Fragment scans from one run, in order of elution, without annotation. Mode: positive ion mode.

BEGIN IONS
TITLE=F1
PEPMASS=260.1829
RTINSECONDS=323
146.0796 129
147.0618 278
159.0718 247
175.0669 999
176.0662 165
186.0603 433
188.0770 396
203.0654 139
END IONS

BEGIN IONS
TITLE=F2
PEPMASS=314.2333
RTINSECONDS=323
146.0639 199
158.0645 199
159.0678 298
163.0641 134
172.0906 152
175.0661 999
176.0742 269
178.0619 129
186.0649 152
187.0616 181
188.0716 660
200.1511 146
245.1197 146
258.1630 158
265.0293 216
303.1716 204
312.2333 245
312.3636 199
END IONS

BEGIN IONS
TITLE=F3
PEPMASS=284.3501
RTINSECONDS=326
93.8829 79
146.0692 56
158.0568 74
166.0655 74
174.0562 138
175.0685 329
176.0775 54
183.0731 110
184.0836 130
186.0582 999
187.0558 133
188.0809 97
198.1019 110
200.0794 48
201.0815 48
202.0889 115
203.1023 61
258.1507 48
END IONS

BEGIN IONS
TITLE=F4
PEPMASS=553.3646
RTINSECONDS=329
159.0035 61
169.0561 66
170.0514 61
171.1470 70
187.0621 131
196.1045 92
211.1313 577
286.1797 84
313.0963 63
357.1914 477
383.2053 100
407.2790 999
408.2807 211
409.2971 151
410.1935 76
410.2882 98
423.1967 80
536.3846 68
END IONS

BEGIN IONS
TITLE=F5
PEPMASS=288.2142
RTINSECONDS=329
104.0504 66
146.0672 86
154.0749 75
159.0708 82
174.0628 100
175.0640 623
184.0745 109
186.0574 478
187.0642 123
188.0705 521
189.0755 89
200.0738 239
201.0810 89
234.1281 100
247.1629 68
268.1621 66
286.1841 999
286.6867 73
END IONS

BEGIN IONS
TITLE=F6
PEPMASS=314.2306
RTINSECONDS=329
123.0736 276
145.0488 362
146.0597 324
147.0748 486
159.0678 257
160.0743 304
175.0719 486
186.0628 999
188.0742 324
189.0688 400
202.0856 209
212.0835 238
225.1546 304
240.1452 314
274.1978 257
296.1975 228
296.3292 209
312.2108 362
END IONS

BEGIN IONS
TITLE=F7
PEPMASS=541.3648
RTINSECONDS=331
169.0023 170
187.0616 218
197.1089 186
198.0963 181
211.1366 404
225.1658 159
244.1627 165
269.0711 159
278.2237 170
284.1635 207
357.1901 441
358.1843 218
394.0753 170
395.2771 999
397.2960 181
525.3002 165
526.3051 191
539.3593 207
END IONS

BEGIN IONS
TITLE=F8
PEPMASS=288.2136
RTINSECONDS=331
119.0759 103
146.0631 194
159.0732 122
162.0564 137
170.0979 71
172.0823 142
174.0573 95
175.0679 756
176.0730 171
184.0746 83
186.0587 705
187.0591 235
188.0758 294
200.0767 137
202.0894 198
208.1198 98
268.1726 91
286.1852 999
END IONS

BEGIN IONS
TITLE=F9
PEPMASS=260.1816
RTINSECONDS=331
120.0517 88
133.0551 168
146.0593 269
147.0671 239
159.0678 248
175.0663 999
176.0687 415
177.0766 113
186.0517 189
188.0782 88
214.1308 105
245.1153 122
258.1938 101
END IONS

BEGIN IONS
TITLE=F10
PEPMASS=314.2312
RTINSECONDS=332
93.0693 143
147.0594 262
159.0759 137
172.0803 125
174.0530 226
175.0647 999
176.0687 137
186.0595 327
188.0805 303
196.0867 113
202.0899 161
203.0854 155
252.1252 113
256.8946 214
272.2066 214
284.0808 149
296.3255 196
312.1977 113
END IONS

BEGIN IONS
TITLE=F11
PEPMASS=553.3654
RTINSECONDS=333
169.0504 76
185.0879 51
187.0604 53
207.0087 37
211.1338 605
212.1342 53
239.1685 77
263.1235 76
271.1273 57
325.1736 43
357.1900 918
358.1959 220
367.1310 48
407.2797 999
408.2858 195
409.2911 186
410.2924 43
469.9328 52
END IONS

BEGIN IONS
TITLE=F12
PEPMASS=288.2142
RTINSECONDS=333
130.0650 104
146.0640 228
148.0684 156
159.0679 124
172.0858 107
175.0650 999
185.0879 176
186.0545 309
187.0648 179
188.0737 419
189.0762 81
198.0946 159
200.0767 104
201.0769 121
213.1154 92
230.1174 84
244.1728 101
286.1851 999
END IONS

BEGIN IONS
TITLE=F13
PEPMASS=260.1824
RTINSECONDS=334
146.0623 97
147.0672 185
159.0741 141
162.0564 106
174.0615 97
175.0660 999
176.0752 277
187.0617 132
188.0749 84
190.0904 114
196.0779 119
201.0902 154
257.3036 141
258.1632 70
END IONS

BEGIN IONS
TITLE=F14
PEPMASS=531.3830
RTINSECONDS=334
81.0726 171
95.0887 171
107.0929 61
109.1039 185
111.1172 59
119.0895 86
135.1192 274
136.1241 92
137.1351 387
153.1322 999
161.1369 415
163.1485 79
164.1568 89
171.1424 353
179.1457 550
181.1671 290
199.1751 270
511.3351 140
END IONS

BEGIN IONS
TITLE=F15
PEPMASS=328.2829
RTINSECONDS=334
108.0810 72
112.9998 80
159.0698 207
160.0745 141
172.0775 209
173.0829 109
184.0826 270
185.0893 275
186.0940 92
200.1152 92
203.1021 123
209.0774 77
221.1081 86
227.1068 77
245.1037 75
259.0756 86
271.1170 95
326.2537 999
END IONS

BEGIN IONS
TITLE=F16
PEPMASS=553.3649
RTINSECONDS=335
124.9405 171
187.0617 240
188.0657 185
211.1349 814
237.1455 366
250.1822 125
273.1330 132
295.1784 157
313.0882 219
357.1875 999
383.2072 609
384.2046 125
385.2110 181
407.2797 519
408.2887 188
409.2948 863
410.2913 362
451.2598 171
END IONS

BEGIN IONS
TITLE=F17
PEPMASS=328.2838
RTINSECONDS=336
155.0101 74
159.0679 399
160.0825 57
170.0648 76
172.0720 196
181.0516 79
184.0771 335
185.0836 136
186.0865 122
193.0814 67
198.0914 62
209.0958 76
226.1411 84
227.0940 62
245.1100 146
275.1595 98
326.2533 999
326.3722 69
END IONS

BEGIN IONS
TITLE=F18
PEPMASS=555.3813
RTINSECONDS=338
169.0576 112
211.1324 483
239.1628 257
270.1941 150
357.1914 999
358.2012 89
363.1595 70
383.2027 129
385.2234 329
388.0871 67
407.2805 86
409.2986 950
410.3040 99
411.2139 86
467.2468 76
471.2735 74
537.3444 84
553.3401 419
END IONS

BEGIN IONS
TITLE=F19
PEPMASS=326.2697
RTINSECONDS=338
128.9983 116
146.0638 149
159.0710 999
161.0758 105
168.0836 91
172.0803 243
173.0954 142
184.0802 479
185.0853 476
190.0362 229
198.0928 94
199.1003 171
203.0926 116
227.1036 98
228.1005 145
263.1231 120
273.1432 102
301.0773 124
END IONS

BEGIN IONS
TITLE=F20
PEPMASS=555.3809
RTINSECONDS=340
187.0599 176
211.1349 441
212.1376 44
239.1685 263
277.1289 42
313.1143 99
331.1589 48
334.2051 42
357.1888 736
358.1926 123
385.2189 267
407.2770 61
409.2941 999
410.1595 49
410.2990 247
411.2035 61
451.2352 56
553.3271 68
END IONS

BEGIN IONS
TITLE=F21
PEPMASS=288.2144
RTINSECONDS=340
132.0494 81
146.0672 99
147.0689 120
158.0641 115
159.0715 106
172.0735 99
175.0668 769
176.0724 134
177.0762 64
186.0567 338
188.0760 189
189.0743 157
198.0997 113
200.0695 97
202.0851 71
213.1333 67
214.1116 64
286.1852 999
END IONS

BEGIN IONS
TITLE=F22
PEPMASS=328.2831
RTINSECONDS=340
102.0959 170
147.0590 202
159.0696 356
160.0820 287
161.0836 138
172.0752 999
173.0842 175
174.0609 207
177.0083 165
184.0741 186
190.0459 128
203.0559 128
213.0775 159
255.1295 143
273.1421 133
306.1304 122
309.0819 149
326.2574 351
END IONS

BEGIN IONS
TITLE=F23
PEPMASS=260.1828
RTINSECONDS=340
117.0601 226
130.0678 330
147.0668 264
167.0766 189
175.0664 999
176.0851 330
186.0606 330
188.0745 754
203.0878 311
214.1302 254
227.0999 283
258.1502 151
END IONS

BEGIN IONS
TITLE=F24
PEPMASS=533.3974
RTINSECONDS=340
95.0882 84
97.0667 137
107.0841 162
109.1103 116
111.0908 76
119.0895 85
135.1199 229
137.1370 73
153.1313 832
157.1236 91
158.1282 75
163.1507 881
164.1546 108
171.1417 565
181.1615 999
182.1640 203
199.1732 466
276.1747 71
END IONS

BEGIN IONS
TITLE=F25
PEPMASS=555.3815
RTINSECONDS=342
169.0510 221
211.1351 784
239.1611 146
240.1650 89
270.1887 71
286.1790 53
294.1932 63
353.1471 56
357.1900 790
358.1908 96
385.2212 493
409.2964 999
410.2996 169
411.2077 63
437.2221 67
536.3278 54
537.3477 103
553.3436 57
END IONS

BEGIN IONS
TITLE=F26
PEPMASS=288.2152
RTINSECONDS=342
146.0629 377
147.0748 297
159.0700 201
174.0518 218
175.0673 968
176.0686 252
183.0726 128
186.0553 999
187.0615 145
188.0733 366
189.0809 322
190.0814 128
199.1063 107
200.0789 162
202.0802 111
203.1017 111
265.1330 138
286.1842 927
END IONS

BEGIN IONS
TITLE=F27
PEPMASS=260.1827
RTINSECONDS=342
105.0607 136
146.0675 125
148.0737 72
158.0724 113
159.0751 91
172.0822 91
174.0613 72
175.0655 999
186.0674 102
187.0615 193
188.0742 261
227.0620 121
258.1556 212
END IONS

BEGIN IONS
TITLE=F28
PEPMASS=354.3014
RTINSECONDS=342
159.0738 491
172.0786 999
173.0955 360
184.0745 188
186.0951 466
200.1150 188
212.0649 270
215.0271 213
258.0093 254
263.1233 180
352.2709 270
END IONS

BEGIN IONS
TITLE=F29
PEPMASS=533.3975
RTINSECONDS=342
83.0875 82
97.0774 77
101.0643 56
107.0892 65
109.1070 60
111.0836 124
135.1185 218
136.1288 52
139.1150 114
153.1303 687
154.1303 70
163.1526 512
164.1525 97
171.1448 351
181.1615 999
182.1690 46
199.1729 318
200.1871 54
END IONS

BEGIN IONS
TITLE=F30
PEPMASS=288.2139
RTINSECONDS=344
118.0695 71
120.0517 71
130.0649 71
144.0449 81
146.0640 193
147.0693 193
155.0815 81
159.0679 205
168.0838 107
175.0666 661
176.0688 274
184.0746 207
186.0583 376
187.0628 150
188.0711 300
189.0811 76
216.1129 109
286.1805 999
END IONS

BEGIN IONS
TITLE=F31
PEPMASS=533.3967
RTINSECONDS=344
69.0718 69
83.0859 198
95.0880 147
97.1016 294
99.0852 87
107.0893 140
111.0867 80
125.0973 96
135.1239 209
153.1305 968
157.1123 76
157.1647 78
163.1503 540
164.1541 185
171.1419 231
181.1621 999
182.1597 167
199.1732 467
END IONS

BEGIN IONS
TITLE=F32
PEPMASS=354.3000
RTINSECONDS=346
158.0966 136
159.0748 636
172.0786 999
173.0872 188
174.0950 143
175.0720 136
184.9924 162
186.0865 370
198.1003 162
200.1101 104
220.8426 221
228.1296 246
284.2098 136
298.2527 169
352.2614 389
END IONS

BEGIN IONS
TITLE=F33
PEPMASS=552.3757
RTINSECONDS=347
85.0294 69
121.1016 76
163.1537 62
173.0117 82
181.1578 69
187.0584 97
199.1734 61
211.1344 574
212.1393 61
214.1028 87
239.1669 345
305.1394 61
357.1927 716
358.1873 69
385.2225 255
409.2970 999
410.2916 140
443.2613 62
END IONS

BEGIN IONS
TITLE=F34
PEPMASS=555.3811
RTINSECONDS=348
163.1558 70
169.0483 85
187.0595 112
209.0773 44
211.1336 592
212.1393 57
239.1661 289
244.1229 48
282.1717 41
357.1926 547
358.2003 85
367.9741 54
385.2224 205
409.2933 999
410.2962 258
411.2137 49
411.3029 65
451.2963 62
END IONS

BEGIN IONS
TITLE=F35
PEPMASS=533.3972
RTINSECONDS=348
83.0486 49
93.0693 44
97.0730 62
107.0906 187
109.1022 163
111.1170 114
121.1086 73
129.0999 42
135.1202 383
153.1302 981
154.1304 109
163.1509 638
164.1486 90
171.1419 691
181.1646 999
182.1665 141
199.1737 463
201.1806 63
END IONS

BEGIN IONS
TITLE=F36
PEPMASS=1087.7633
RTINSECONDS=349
211.1378 29
225.1834 26
357.1927 37
380.2166 24
385.2172 52
409.3038 112
413.3240 22
488.0260 27
495.8870 27
553.3619 40
555.3508 999
556.3578 288
557.3549 98
573.3628 26
582.2805 20
624.2333 22
734.2200 33
786.8795 49
END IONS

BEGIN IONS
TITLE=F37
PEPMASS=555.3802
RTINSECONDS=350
145.0562 110
153.1267 103
160.0822 134
169.0518 172
211.1341 806
223.0645 96
239.1647 127
298.1201 110
309.2055 127
313.0847 110
327.9653 103
354.1057 327
357.1834 410
358.1902 134
385.2235 389
409.2947 999
410.2963 337
553.3392 121
END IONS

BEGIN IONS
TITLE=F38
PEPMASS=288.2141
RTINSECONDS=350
146.0637 131
148.0735 92
153.1740 89
158.0642 81
159.0698 168
162.0561 92
174.0706 81
175.0671 692
176.0736 170
183.0724 128
186.0555 404
187.0566 134
188.0672 199
200.0786 84
201.0879 134
202.0869 233
256.1478 102
286.1842 999
END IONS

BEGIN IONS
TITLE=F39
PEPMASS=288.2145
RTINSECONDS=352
133.0547 79
146.0712 88
147.0702 153
148.0707 134
159.0739 137
162.0640 82
172.0818 79
175.0676 496
176.0706 276
186.0582 881
187.0620 126
188.0763 380
189.0804 74
200.0750 77
201.1166 74
202.0889 137
285.2093 104
286.1858 999
END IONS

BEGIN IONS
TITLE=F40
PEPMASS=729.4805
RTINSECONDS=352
129.0632 79
160.0739 106
169.0545 117
239.1685 275
246.0481 113
315.1168 999
316.1124 185
333.1149 268
393.0877 91
437.3287 649
438.3189 200
439.3416 121
503.2371 94
531.2800 87
533.2875 109
583.3785 151
662.2352 79
685.4330 79
END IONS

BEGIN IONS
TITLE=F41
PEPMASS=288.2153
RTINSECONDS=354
146.0692 104
147.0692 253
148.0658 71
156.0670 80
158.0619 201
159.0747 106
160.8977 88
174.0659 78
175.0658 999
186.0581 677
187.0961 71
188.0720 263
189.0806 80
196.0864 80
197.0963 73
198.0956 69
200.0772 76
286.1821 890
END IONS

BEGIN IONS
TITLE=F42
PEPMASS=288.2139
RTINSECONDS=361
106.0757 82
120.0446 75
134.0938 73
146.0618 258
147.0716 82
158.0563 68
159.0672 140
162.0590 68
172.0778 77
173.0870 68
174.0606 113
175.0639 999
186.0583 605
188.0721 188
201.0845 170
203.0793 88
237.1319 86
286.1843 745
END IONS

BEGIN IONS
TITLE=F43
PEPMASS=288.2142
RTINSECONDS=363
132.1007 68
133.0549 72
146.0662 116
147.0702 95
158.0642 170
159.0788 132
170.0611 60
172.0787 66
173.0952 60
175.0658 668
176.0729 178
186.0580 637
188.0694 93
198.0909 77
199.1060 99
200.0865 68
202.0891 81
286.1854 999
END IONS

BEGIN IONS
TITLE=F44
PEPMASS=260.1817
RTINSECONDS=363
147.0746 148
159.0756 153
172.0736 125
174.0610 148
175.0678 999
176.0668 409
188.0827 159
189.0806 142
200.0638 170
END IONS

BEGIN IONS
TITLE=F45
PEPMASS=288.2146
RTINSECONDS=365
118.0696 67
146.0616 153
147.0737 188
159.0680 129
175.0675 507
176.0742 104
178.0877 87
184.0748 176
186.0587 999
187.0634 270
188.0758 381
189.1032 111
198.0958 72
199.0526 87
202.0859 151
235.1536 77
270.1883 77
286.1835 702
END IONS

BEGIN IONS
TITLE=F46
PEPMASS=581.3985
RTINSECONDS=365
169.0522 109
198.1274 96
239.1669 999
255.1609 151
276.1439 105
282.2897 100
286.1801 224
340.7523 105
367.2166 137
385.2201 753
435.3130 894
436.3163 274
440.2246 123
452.2491 132
527.3005 105
561.3445 178
563.3724 242
565.3627 105
END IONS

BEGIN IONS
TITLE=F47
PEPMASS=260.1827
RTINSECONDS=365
103.0582 163
119.0760 136
146.0564 211
147.0759 190
159.0760 360
162.0565 184
175.0687 999
176.0773 177
186.0606 129
188.0713 265
246.1291 177
258.1633 143
END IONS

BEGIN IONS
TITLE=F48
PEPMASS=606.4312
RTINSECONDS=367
89.0612 838
178.1133 612
189.1514 967
213.1249 870
261.1217 805
272.1756 935
313.0970 773
346.0801 741
382.3456 999
603.3486 580
END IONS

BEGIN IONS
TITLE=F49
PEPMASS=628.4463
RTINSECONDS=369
133.0878 508
144.0830 571
177.1104 999
221.1457 428
261.1416 381
300.1931 714
332.1695 397
349.1931 317
376.2615 428
500.3680 349
599.3853 317
613.3551 349
END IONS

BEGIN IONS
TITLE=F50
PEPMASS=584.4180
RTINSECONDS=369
122.0714 436
237.1458 506
239.1639 999
269.3010 450
270.1804 464
289.1635 492
327.1234 394
341.1401 478
383.2176 366
385.2043 394
437.2684 408
438.3322 408
551.3987 422
561.0352 492
563.3536 943
566.3995 450
581.3799 520
582.3937 464
END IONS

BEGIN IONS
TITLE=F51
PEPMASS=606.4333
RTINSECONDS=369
89.0670 359
177.1210 282
188.1179 243
210.1384 295
224.0750 256
243.9733 282
250.0846 423
254.1331 307
288.1672 269
377.2142 295
391.2960 269
407.2058 999
463.2404 384
500.0401 243
551.9528 320
END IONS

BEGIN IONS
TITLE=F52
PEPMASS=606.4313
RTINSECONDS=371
89.0669 468
144.0829 999
219.0932 638
223.1406 808
260.1637 765
286.1793 574
292.1955 787
378.2297 404
405.2119 447
407.2183 744
413.3102 574
419.2278 553
467.2823 574
471.2731 574
501.3376 425
581.2339 638
604.4756 532
END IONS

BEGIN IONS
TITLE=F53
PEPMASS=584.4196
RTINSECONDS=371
188.0653 301
239.1487 328
264.1372 438
272.2061 862
298.2081 397
304.1820 369
314.2112 835
333.1923 383
385.2237 328
419.3583 301
437.3222 424
439.2369 479
447.2191 520
448.1093 438
452.2370 493
500.4959 506
519.2936 369
581.3721 999
END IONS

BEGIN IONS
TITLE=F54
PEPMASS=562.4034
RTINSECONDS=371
111.0834 418
121.1014 430
133.0843 519
144.0829 367
163.1534 999
181.1541 544
182.1765 405
191.1813 569
200.1688 342
210.0828 278
263.2470 354
286.1685 304
331.1824 481
358.8234 557
421.2401 379
456.0379 304
481.2892 316
525.2810 291
END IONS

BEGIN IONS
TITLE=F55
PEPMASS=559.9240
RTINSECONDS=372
83.0891 192
89.0609 159
121.1084 115
135.1189 104
163.1534 565
171.1551 148
181.1637 999
191.1725 220
200.1688 165
209.1507 115
272.1956 143
273.1956 159
298.2742 154
333.1923 159
380.1413 159
518.8580 220
541.3526 77
END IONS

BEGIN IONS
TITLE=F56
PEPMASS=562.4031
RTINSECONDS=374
69.0770 154
89.0609 173
97.1090 168
111.0767 159
112.0866 107
115.0893 117
149.1381 126
163.1534 219
178.1212 107
181.1603 999
199.1776 117
221.1455 112
288.0479 103
289.1742 182
325.1432 145
479.2357 107
497.4488 112
508.2695 131
END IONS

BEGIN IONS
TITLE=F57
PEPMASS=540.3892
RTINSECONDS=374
177.1188 999
221.1739 755
259.1571 512
260.1740 706
274.1447 804
283.2859 682
287.2047 463
289.1552 780
312.1605 512
377.2139 682
393.0756 706
393.2146 463
401.2056 633
417.2072 585
441.2405 487
END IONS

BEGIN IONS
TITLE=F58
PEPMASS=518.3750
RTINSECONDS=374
144.0829 999
221.1455 563
335.2434 615
398.2743 538
482.3106 691
516.3616 563
END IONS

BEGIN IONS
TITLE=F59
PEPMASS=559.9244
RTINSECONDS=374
93.0691 271
135.1142 345
153.1236 703
156.0830 247
163.1508 876
171.1384 259
177.1103 271
178.1212 444
181.1576 999
199.1742 604
245.1693 296
260.1740 321
300.2371 358
332.2041 284
333.2040 419
377.2203 284
398.4651 333
493.6600 370
END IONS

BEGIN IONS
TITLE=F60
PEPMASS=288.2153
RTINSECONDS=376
106.0691 82
114.8979 93
146.0652 392
147.0747 108
172.0693 127
175.0648 999
176.0685 246
185.0819 186
186.0597 589
187.0683 101
188.0755 168
192.0903 127
200.0757 104
202.0945 127
216.1011 116
242.1744 86
286.1805 638
286.2765 112
END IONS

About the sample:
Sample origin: Pseudomonas aeruginosa
Instrument: microTOF LC
Preparation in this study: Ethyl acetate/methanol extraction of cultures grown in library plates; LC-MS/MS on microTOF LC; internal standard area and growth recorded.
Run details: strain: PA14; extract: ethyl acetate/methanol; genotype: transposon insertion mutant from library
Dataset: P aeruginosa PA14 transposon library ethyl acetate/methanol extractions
